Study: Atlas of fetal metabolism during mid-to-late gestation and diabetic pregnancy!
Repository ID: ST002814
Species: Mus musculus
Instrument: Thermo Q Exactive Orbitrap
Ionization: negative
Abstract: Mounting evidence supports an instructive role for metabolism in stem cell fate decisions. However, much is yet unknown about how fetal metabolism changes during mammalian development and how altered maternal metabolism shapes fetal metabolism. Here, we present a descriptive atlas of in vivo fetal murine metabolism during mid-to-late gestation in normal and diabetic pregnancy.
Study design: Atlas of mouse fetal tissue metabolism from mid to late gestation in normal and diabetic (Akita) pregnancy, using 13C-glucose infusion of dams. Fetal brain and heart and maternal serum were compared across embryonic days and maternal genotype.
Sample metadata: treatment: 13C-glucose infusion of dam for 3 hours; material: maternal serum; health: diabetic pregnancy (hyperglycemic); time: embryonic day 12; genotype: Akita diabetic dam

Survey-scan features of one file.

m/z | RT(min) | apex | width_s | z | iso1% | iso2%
398.8223 | 13.87 | 2.0e5 | 21 | - | - | -
118.9406 | 13.87 | 1.1e5 | 21 | - | - | -
336.8969 | 13.87 | 8.1e4 | 111 | - | - | -
420.8044 | 13.87 | 5.1e4 | 21 | - | - | -
358.8362 | 13.87 | 4.2e4 | 21 | - | - | -
198.9072 | 13.87 | 3.6e4 | 21 | - | - | -
380.8309 | 13.87 | 2.9e4 | 28 | - | - | -
471.9590 | 13.87 | 2.8e4 | 18 | - | - | -
322.8466 | 13.87 | 2.7e4 | 21 | - | - | -
442.7861 | 13.87 | 2.6e4 | 14 | - | - | -
276.8462 | 13.87 | 2.6e4 | 21 | - | - | -
335.9005 | 13.87 | 2.4e4 | 111 | - | - | -
280.8590 | 13.87 | 2.4e4 | 21 | - | - | -
184.9527 | 13.87 | 2.2e4 | 77 | - | - | -
298.8282 | 13.87 | 2.0e4 | 18 | - | - | -
240.8948 | 13.87 | 2.0e4 | 21 | - | - | -
316.8674 | 13.87 | 1.7e4 | 14 | - | - | -
330.9007 | 13.87 | 1.5e4 | 32 | - | - | -
174.9454 | 13.93 | 1.2e5 | 111 | - | - | -
234.9124 | 13.93 | 1.8e4 | 49 | - | - | -
252.9230 | 13.98 | 5.3e4 | 43 | - | - | -
184.9329 | 13.98 | 3.4e4 | 91 | - | - | -
360.8249 | 13.98 | 1.8e4 | 25 | - | - | -
340.8383 | 14.04 | 3.2e5 | 21 | - | - | -
158.9237 | 14.04 | 2.2e5 | 21 | - | - | -
362.8204 | 14.04 | 1.0e5 | 21 | - | - | -
384.8022 | 14.04 | 3.6e4 | 21 | - | - | -
438.8149 | 14.04 | 3.1e4 | 21 | - | - | -
551.9252 | 14.04 | 2.5e4 | 17 | - | - | -
311.1675 | 14.04 | 2.4e4 | 270 | - | - | -
272.8821 | 14.04 | 2.4e4 | 154 | - | - | -
356.8126 | 14.04 | 2.2e4 | 14 | - | - | -
320.8607 | 14.04 | 2.2e4 | 17 | - | - | -
460.7972 | 14.04 | 2.1e4 | 14 | - | - | -
378.7944 | 14.04 | 1.9e4 | 14 | - | - | -
422.8295 | 14.04 | 1.7e4 | 14 | - | - | -
438.8015 | 14.04 | 1.6e4 | 24 | - | - | -
191.0475 | 14.04 | 1.5e4 | 84 | - | - | -
94.9914 | 14.10 | 2.9e5 | 25 | - | - | -
270.0066 | 14.10 | 4.3e4 | 24 | - | - | -
182.9868 | 14.16 | 8.5e4 | 42 | - | - | -
180.9507 | 14.16 | 2.2e4 | 206 | - | - | -
411.0879 | 14.16 | 1.7e4 | 140 | - | - | -
182.9790 | 14.22 | 3.0e4 | 35 | - | - | -
408.8882 | 14.22 | 2.5e4 | 147 | - | - | -
478.7882 | 14.22 | 1.8e4 | 24 | - | - | -
174.9163 | 14.27 | 2.2e4 | 206 | - | - | -
234.9824 | 14.27 | 2.1e4 | 206 | - | - | -
94.9691 | 14.27 | 2.0e4 | 97 | - | - | -
307.9937 | 14.27 | 1.6e4 | 182 | - | - | -
343.0619 | 14.27 | 1.6e4 | 147 | - | - | -
234.9249 | 14.27 | 1.6e4 | 172 | - | - | -
183.0297 | 14.33 | 8.8e4 | 80 | - | - | -
118.9499 | 14.33 | 7.6e4 | 206 | - | - | -
182.9544 | 14.39 | 8.4e4 | 88 | - | - | -
182.9552 | 14.39 | 7.9e4 | 106 | - | - | -
89.0228 | 14.45 | 3.4e5 | 140 | - | - | -
182.9300 | 14.45 | 6.5e4 | 59 | - | - | -
182.9974 | 14.45 | 2.2e4 | 42 | - | - | -
183.0265 | 14.50 | 7.9e4 | 14 | - | - | -
182.9376 | 14.50 | 7.9e4 | 14 | - | - | -
182.8965 | 14.56 | 1.1e5 | 17 | - | - | -
168.0485 | 14.56 | 4.8e4 | 379 | - | - | -
184.9339 | 14.56 | 3.1e4 | 24 | - | - | -
286.0120 | 14.56 | 2.6e4 | 175 | - | - | -
215.0459 | 14.56 | 1.7e4 | 196 | - | - | -
156.9473 | 14.56 | 1.6e4 | 175 | - | - | -
94.9685 | 14.62 | 1.8e4 | 28 | - | - | -
194.9386 | 14.68 | 4.6e4 | 186 | - | - | -
388.8900 | 14.68 | 1.7e4 | 141 | - | - | -
250.0355 | 14.74 | 9.3e4 | 203 | - | - | -
430.8715 | 14.86 | 3.0e4 | 116 | - | - | -
251.9460 | 14.92 | 3.3e4 | 144 | - | - | -
407.9000 | 14.92 | 3.3e4 | 119 | 1 | 34 | -
315.8839 | 14.92 | 2.9e4 | 133 | - | - | -
156.9533 | 14.92 | 2.5e4 | 179 | - | - | -
312.9023 | 14.92 | 2.0e4 | 144 | - | - | -
232.9356 | 14.92 | 1.8e4 | 130 | - | - | -
182.9872 | 14.98 | 8.3e4 | 46 | - | - | -
232.9234 | 14.98 | 6.4e4 | 123 | - | - | -
184.9316 | 14.98 | 3.1e4 | 56 | - | - | -
416.8310 | 14.98 | 3.1e4 | 116 | - | - | -
235.9523 | 14.98 | 2.3e4 | 73 | - | - | -
94.9690 | 14.98 | 2.1e4 | 49 | - | - | -
328.9235 | 15.03 | 2.9e5 | 130 | - | - | -
173.9560 | 15.03 | 6.0e4 | 126 | - | - | -
352.8943 | 15.03 | 2.7e4 | 130 | - | - | -
154.9706 | 15.09 | 2.5e4 | 116 | - | - | -
173.9685 | 15.09 | 1.7e4 | 109 | - | - | -
329.9229 | 15.15 | 4.6e4 | 126 | - | - | -
174.9531 | 15.15 | 4.5e4 | 130 | - | - | -
182.9972 | 15.15 | 3.2e4 | 42 | - | - | -
185.0268 | 15.15 | 3.1e4 | 158 | - | - | -
600.1145 | 15.15 | 2.7e4 | 28 | 2 | 47 | -
330.9120 | 15.15 | 1.9e4 | 147 | - | - | -
198.9480 | 15.15 | 1.7e4 | 126 | - | - | -
316.8812 | 15.15 | 1.5e4 | 95 | - | - | -
94.9914 | 15.21 | 4.6e5 | 66 | - | - | -
172.9687 | 15.21 | 2.7e5 | 151 | - | - | -
314.8846 | 15.21 | 1.8e5 | 126 | - | - | -
